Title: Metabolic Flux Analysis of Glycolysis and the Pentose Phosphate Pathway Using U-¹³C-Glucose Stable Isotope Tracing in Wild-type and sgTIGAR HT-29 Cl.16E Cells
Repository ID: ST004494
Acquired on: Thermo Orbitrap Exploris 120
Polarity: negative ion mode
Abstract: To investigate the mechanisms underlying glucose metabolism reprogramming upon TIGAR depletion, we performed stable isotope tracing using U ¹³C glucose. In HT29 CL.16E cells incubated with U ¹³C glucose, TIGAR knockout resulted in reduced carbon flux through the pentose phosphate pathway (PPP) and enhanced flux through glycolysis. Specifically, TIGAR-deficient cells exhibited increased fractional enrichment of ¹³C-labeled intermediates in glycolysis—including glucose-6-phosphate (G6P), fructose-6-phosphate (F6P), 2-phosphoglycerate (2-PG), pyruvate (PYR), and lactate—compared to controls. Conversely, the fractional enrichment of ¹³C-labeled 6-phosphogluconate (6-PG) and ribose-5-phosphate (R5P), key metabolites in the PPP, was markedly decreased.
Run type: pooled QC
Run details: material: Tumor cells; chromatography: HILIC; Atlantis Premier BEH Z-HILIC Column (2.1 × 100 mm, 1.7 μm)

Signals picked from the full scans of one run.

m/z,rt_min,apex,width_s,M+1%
480.982,6.04,5.0e5,3,11
712.197,6.04,4.2e5,7,24
134.018,6.05,1.0e6,4,-
89.024,6.05,8.7e5,2,-
134.047,6.06,4.5e5,4,-
567.087,6.06,3.3e5,6,-
551.113,6.06,1.9e5,6,19
154.062,6.07,7.7e5,3,-
529.131,6.07,5.1e5,8,18
204.988,6.07,2.2e5,10,-
116.929,6.08,6.2e5,2,-
89.024,6.08,8.0e5,7,-
134.895,6.08,2.5e5,4,-
767.247,6.08,2.0e5,4,-
111.009,6.09,1.0e6,2,-
482.102,6.09,2.2e5,3,24
364.082,6.09,2.8e5,2,18
489.994,6.11,2.8e5,4,15
146.966,6.11,1.8e5,4,-
199.001,6.11,2.8e5,2,-
134.895,6.11,2.8e5,2,-
378.981,6.12,2.0e5,3,-
319.044,6.12,3.0e5,3,11
519.052,6.12,2.0e5,2,-
349.054,6.12,6.0e5,2,15
439.096,6.13,9.8e5,4,17
236.988,6.13,7.6e5,7,6
235.992,6.13,1.9e5,5,-
236.023,6.13,1.9e5,2,-
513.097,6.13,1.1e6,2,17
378.972,6.13,2.4e5,2,-
195.906,6.13,2.0e5,2,-
314.965,6.13,2.0e5,1,-
356.990,6.14,1.4e6,1,-
275.008,6.14,1.3e6,1,7
116.929,6.14,8.1e5,4,-
196.895,6.14,6.6e5,1,-
358.948,6.14,5.0e5,1,-
537.064,6.15,2.2e5,2,28
377.994,6.15,5.9e5,2,-
641.091,6.15,3.0e5,306,-
519.924,6.15,2.0e5,2,-
737.841,6.15,1.9e5,2,-
261.835,6.15,1.9e5,2,-
179.883,6.16,1.0e6,2,-
336.859,6.16,5.5e5,2,-
176.917,6.16,5.1e5,2,-
456.808,6.16,5.0e5,2,-
260.840,6.16,4.0e5,2,15
617.892,6.16,3.7e5,2,-
195.927,6.16,3.7e5,2,-
79.957,6.16,2.9e5,2,-
497.943,6.16,2.6e5,2,-
218.905,6.16,2.3e5,2,-
196.885,6.16,1.6e6,2,-
97.959,6.16,6.9e5,2,-
134.895,6.16,6.6e5,6,-
203.087,6.16,3.2e5,2,-
236.884,6.16,3.0e5,2,-
576.757,6.16,2.2e5,1,-
136.892,6.16,2.2e5,6,-
197.885,6.16,2.0e5,2,-
523.048,6.17,3.0e5,3,22
260.873,6.17,2.7e5,3,-
118.993,6.17,2.5e5,7,-
118.942,6.17,2.2e5,3,-
78.959,6.17,1.8e6,2,-
174.937,6.17,1.7e6,3,-
243.018,6.17,1.4e6,2,7
116.929,6.17,1.1e6,5,-
200.945,6.17,3.2e5,4,-
708.023,6.17,2.4e5,2,21
156.927,6.17,2.3e5,3,-
393.011,6.17,6.9e5,3,10
275.008,6.17,6.5e5,1,-
294.993,6.17,6.5e5,2,-
252.915,6.17,5.0e5,2,-
229.002,6.17,2.3e5,1,-
184.986,6.17,1.8e5,1,-
146.046,6.18,6.8e5,1,-
314.965,6.18,3.7e5,1,-
128.035,6.18,3.1e5,4,-
129.019,6.18,2.7e5,2,-
236.988,6.18,1.1e6,2,5
71.014,6.18,6.6e5,3,-
610.057,6.18,3.5e5,2,-
235.992,6.18,2.8e5,3,-
89.024,6.19,5.3e5,1,-
141.017,6.19,1.7e6,5,-
146.966,6.20,3.5e5,2,-
447.063,6.20,3.4e5,3,16
154.062,6.20,1.9e5,2,-
282.958,6.21,2.3e5,2,-
272.883,6.21,3.0e5,4,-
168.043,6.22,1.1e6,4,-
89.024,6.22,5.7e5,8,-
241.060,6.22,3.1e5,3,-
196.895,6.22,8.8e5,4,-
358.948,6.22,2.4e5,1,-
284.911,6.22,2.3e5,2,-
211.001,6.22,1.5e6,3,8
308.978,6.22,9.6e5,3,7
275.008,6.22,6.6e5,2,-
262.963,6.22,4.2e5,2,-
349.054,6.22,1.9e5,2,-
174.937,6.22,1.8e5,4,-
244.952,6.23,3.9e5,2,-
226.942,6.23,2.5e5,2,-
236.023,6.23,1.3e6,3,8
712.161,6.23,9.8e5,2,27
166.975,6.23,4.6e5,2,-
218.013,6.23,3.6e5,3,-
841.431,6.23,2.8e5,4,78
482.940,6.23,2.7e5,4,-
543.944,6.23,2.4e5,6,-
534.447,6.23,2.3e5,2,-
627.933,6.23,1.9e5,6,-
565.955,6.24,8.0e5,3,14
545.968,6.24,6.1e5,4,17
312.464,6.24,5.0e5,4,20
545.432,6.24,3.8e5,4,-
576.946,6.24,3.5e5,4,61
284.978,6.24,3.3e5,4,-
296.882,6.24,2.8e5,4,-
135.044,6.24,2.8e5,2,-
447.991,6.24,2.6e5,4,-
260.861,6.24,2.3e5,3,-
800.933,6.24,2.3e5,3,63
809.917,6.24,2.2e5,4,64
812.421,6.24,1.9e5,3,-
889.264,6.24,1.8e5,2,-
96.960,6.24,1.7e6,4,-
792.443,6.24,1.6e6,4,79
562.906,6.24,1.5e6,5,15
538.948,6.24,1.2e6,4,52
202.026,6.24,1.0e6,7,24
203.087,6.24,8.7e5,4,-
625.935,6.24,8.7e5,7,-
1034.953,6.24,8.0e5,3,36
803.434,6.24,7.8e5,4,-
235.974,6.24,6.6e5,7,-
711.023,6.24,5.6e5,5,31
607.924,6.24,5.1e5,3,31
603.957,6.24,4.3e5,3,-
508.011,6.24,4.0e5,4,27
346.056,6.24,3.9e5,5,-
561.908,6.24,3.3e5,4,-
798.930,6.24,2.8e5,2,56
158.939,6.24,2.6e5,3,-
880.604,6.24,2.0e5,3,117
852.921,6.24,2.0e5,5,60
872.988,6.24,1.9e5,3,53
202.079,6.25,1.6e6,4,15
549.940,6.25,1.5e6,7,-
304.471,6.25,4.7e5,2,-
278.872,6.25,3.8e5,4,-
1045.941,6.25,3.7e5,3,74
535.946,6.25,3.7e5,2,43
804.933,6.25,2.9e5,4,-
689.055,6.25,2.7e5,5,-
293.459,6.25,2.5e5,3,-
293.486,6.25,2.5e5,4,23
408.011,6.25,2.0e5,4,-
895.923,6.25,2.0e5,3,-
887.930,6.25,2.0e5,3,88
427.852,6.25,1.9e5,5,-
822.412,6.25,1.8e5,5,68
217.003,6.25,1.8e6,5,-
466.002,6.25,8.8e5,4,21
280.949,6.25,5.0e5,4,-
272.481,6.25,4.3e5,2,-
264.976,6.25,4.0e5,3,-
800.432,6.25,2.9e5,4,-
545.933,6.25,2.9e5,2,-
265.148,6.25,2.7e5,4,-
669.970,6.26,4.3e5,4,31
852.422,6.26,2.6e5,4,68
311.469,6.26,2.4e5,4,44
1035.455,6.26,1.9e5,3,-
203.023,6.26,1.1e6,6,10
539.948,6.26,6.4e5,4,13
814.425,6.26,4.2e5,5,74
302.464,6.26,2.4e5,4,-
135.044,6.26,2.3e5,2,-
518.975,6.26,1.8e5,4,-
141.017,6.26,1.1e6,2,-
803.934,6.26,6.6e5,4,117
481.000,6.26,6.0e5,13,-
811.422,6.26,2.4e5,5,73
888.598,6.26,2.0e5,2,-
587.939,6.27,4.1e5,2,32
626.937,6.27,2.2e5,6,-
482.996,6.27,3.1e5,14,24
550.440,6.28,2.3e5,4,-
550.942,6.28,3.5e5,7,-
551.937,6.28,1.9e5,6,-
196.895,6.29,6.1e5,1,-
647.916,6.29,4.7e5,10,-
730.017,6.29,1.9e5,4,91
825.416,6.29,1.9e5,5,60
168.043,6.29,5.2e5,5,-
751.994,6.29,3.1e5,3,73
742.003,6.29,2.4e5,5,-
741.005,6.30,3.7e5,4,73
762.984,6.30,2.9e5,3,59
476.519,6.30,7.0e5,4,44
173.009,6.30,6.4e5,6,-
196.895,6.30,5.5e5,3,-
487.511,6.30,3.0e5,3,39
447.063,6.31,1.2e6,4,-
481.998,6.31,2.8e5,3,-
976.027,6.31,2.7e5,2,42
1017.479,6.31,1.9e5,2,-
477.518,6.31,1.8e5,4,-
168.989,6.31,7.9e5,19,-
304.061,6.31,3.2e5,3,-
954.046,6.31,3.1e5,3,54
272.089,6.31,2.7e5,3,-
437.992,6.31,2.5e5,2,-
254.991,6.31,1.6e6,2,8
185.057,6.31,3.7e5,3,-
132.030,6.31,3.7e5,3,-
691.965,6.31,3.6e5,8,-
346.982,6.31,2.8e5,3,-
320.056,6.31,2.1e5,2,-
448.066,6.32,2.0e5,3,-
113.036,6.32,4.7e5,3,-
360.048,6.32,2.5e5,2,-
318.094,6.32,2.0e5,3,-
498.502,6.32,1.8e5,3,-
549.952,6.33,3.8e5,8,-
469.045,6.33,3.5e5,5,14
631.943,6.34,3.4e5,10,30
650.156,6.34,2.4e5,4,32
226.942,6.34,2.2e5,5,-
713.946,6.34,2.4e5,5,-
184.986,6.35,9.7e5,5,-
173.009,6.35,6.9e5,2,-
317.099,6.35,1.2e6,3,11
96.970,6.35,1.1e6,11,-
116.929,6.35,8.9e5,2,-
275.017,6.36,1.2e6,4,8
173.009,6.37,7.9e5,1,-
236.988,6.38,5.2e5,8,-
243.062,6.38,3.6e5,4,14
288.950,6.38,2.6e5,8,-
88.988,6.38,5.8e5,8,-
336.051,6.38,2.0e5,2,-
372.971,6.38,1.9e5,4,-
115.004,6.39,1.4e6,9,-
173.009,6.39,1.1e6,2,-
294.993,6.39,8.5e5,5,7
293.997,6.39,2.4e5,5,-
731.112,6.39,1.9e5,2,28
496.002,6.39,1.9e5,2,-
376.043,6.39,1.6e6,3,13
398.025,6.39,6.3e5,3,13
275.089,6.40,8.7e5,3,14
289.068,6.40,5.7e5,3,13
130.999,6.40,1.9e5,8,-
146.966,6.41,3.5e5,1,-
402.011,6.41,1.2e6,4,-
423.993,6.41,2.1e5,4,12
604.070,6.42,1.3e6,3,19
272.883,6.42,4.4e5,10,-
352.046,6.42,2.0e5,3,-
134.895,6.43,4.0e5,18,-
626.052,6.43,2.3e5,3,-
195.906,6.43,4.9e5,10,12
116.929,6.44,1.2e6,6,-
146.966,6.44,6.4e5,5,-
143.991,6.44,2.1e5,6,-
78.959,6.45,6.9e5,2,-
168.043,6.45,2.5e5,6,-
282.958,6.45,1.9e5,8,-
764.050,6.46,1.0e6,3,26
663.984,6.46,2.0e5,3,19
620.020,6.46,1.4e6,3,17
82.453,6.46,2.1e5,2,-
116.929,6.47,1.1e6,1,-
134.047,6.47,5.9e5,1,-
134.047,6.48,5.6e5,8,-
116.929,6.49,1.0e6,3,-
87.009,6.49,7.4e5,2,-
78.959,6.49,7.4e5,1,-
111.020,6.49,4.2e5,1,-
129.019,6.50,1.0e6,1,-
73.030,6.50,2.7e5,15,-
78.959,6.51,1.3e6,1,-
610.113,6.51,1.1e6,3,23
129.019,6.52,1.1e6,3,-
372.971,6.52,7.9e5,3,10
295.993,6.52,2.2e5,4,-
293.997,6.52,1.2e6,4,-
184.955,6.52,4.1e5,4,-
624.889,6.52,3.0e5,5,31
385.007,6.52,2.8e5,4,-
284.911,6.52,2.2e5,4,-
371.974,6.52,2.0e5,4,-
87.009,6.53,1.4e6,2,-
141.017,6.53,1.3e6,3,-
337.040,6.53,1.1e6,5,-
168.999,6.53,2.6e5,4,-
522.404,6.53,2.3e5,3,41
506.928,6.53,1.9e5,3,-
117.019,6.53,1.2e6,2,-
505.431,6.53,3.2e5,3,41
336.044,6.53,2.9e5,4,-
304.553,6.53,2.1e5,4,32
459.913,6.53,2.0e5,8,-
586.934,6.54,1.3e6,5,26
504.931,6.54,1.2e6,4,-
403.998,6.54,7.7e5,6,26
757.910,6.54,7.6e5,4,35
608.916,6.54,5.3e5,5,-
988.900,6.54,4.3e5,4,42
765.896,6.54,3.2e5,3,50
602.908,6.54,3.2e5,5,32
776.886,6.54,2.8e5,3,51
1021.873,6.54,2.7e5,3,80
548.908,6.54,2.7e5,5,-
461.925,6.54,2.6e5,5,-
252.964,6.54,2.4e5,3,-
1032.864,6.54,2.4e5,3,49
1011.380,6.54,2.0e5,2,168
217.003,6.54,1.6e6,6,9
526.913,6.54,1.1e6,4,-
746.919,6.54,7.9e5,3,44
252.960,6.54,6.0e5,5,-
1010.882,6.54,5.3e5,2,63
580.929,6.54,4.0e5,5,-
269.436,6.54,3.3e5,7,22
735.930,6.54,2.9e5,4,26
599.900,6.54,2.9e5,6,-
999.892,6.54,2.8e5,3,77
511.420,6.54,2.7e5,4,43
323.029,6.54,2.4e5,5,-
412.911,6.54,2.2e5,5,-
790.882,6.54,2.0e5,3,-
775.381,6.54,1.9e5,3,71
410.914,6.54,1.4e6,6,-
566.948,6.54,1.1e6,5,17
235.974,6.54,9.3e5,9,9
768.899,6.54,5.0e5,3,56
747.418,6.54,3.4e5,3,103
561.861,6.54,2.5e5,5,-
512.925,6.54,2.4e5,3,55
522.941,6.54,2.0e5,4,-
526.925,6.55,1.1e6,5,-
539.879,6.55,9.6e5,6,-
73.030,6.55,8.4e5,3,-
542.928,6.55,6.8e5,3,-
758.410,6.55,4.5e5,3,59
196.895,6.55,3.8e5,4,-
779.888,6.55,3.7e5,4,74
505.947,6.55,3.5e5,5,37
442.975,6.55,2.5e5,5,30
427.852,6.55,2.4e5,7,-
966.930,6.55,2.1e5,3,28
524.917,6.55,1.9e5,3,-
786.370,6.55,1.9e5,2,-
117.019,6.55,1.6e6,1,-
133.014,6.55,1.3e6,1,-
168.989,6.55,7.5e5,2,-
515.929,6.55,7.4e5,4,33
505.931,6.55,3.7e5,4,-
520.918,6.55,3.3e5,4,-
787.876,6.55,2.9e5,4,43
527.914,6.56,2.6e5,5,-
989.402,6.56,1.8e5,3,-
87.009,6.56,1.3e6,2,-
505.439,6.56,2.9e5,4,-
780.889,6.56,2.1e5,4,-
411.915,6.56,2.1e5,4,-
141.017,6.57,1.3e6,6,-
832.994,6.57,2.7e5,2,62
811.012,6.57,6.6e5,2,63
191.014,6.57,4.1e5,6,-
822.004,6.58,4.6e5,2,57
570.028,6.58,2.3e5,4,-
591.011,6.58,1.9e5,1,-
157.014,6.58,1.2e6,2,-
800.022,6.58,5.5e5,2,69
580.019,6.58,3.6e5,2,37
175.025,6.58,1.5e6,1,9
85.029,6.58,1.1e6,11,-
193.024,6.58,1.1e6,8,-
130.999,6.58,7.4e5,11,-
569.029,6.59,6.0e5,2,47
875.107,6.59,4.9e5,5,81
886.097,6.59,3.9e5,2,62
864.115,6.59,9.6e5,3,67
554.123,6.59,6.9e5,3,22
217.016,6.59,2.3e5,6,-
853.129,6.60,4.9e5,3,61
147.030,6.60,3.6e5,6,-
353.004,6.60,2.9e5,4,-
288.066,6.60,2.8e5,4,-
881.589,6.60,2.3e5,4,66
362.994,6.61,6.3e5,3,-
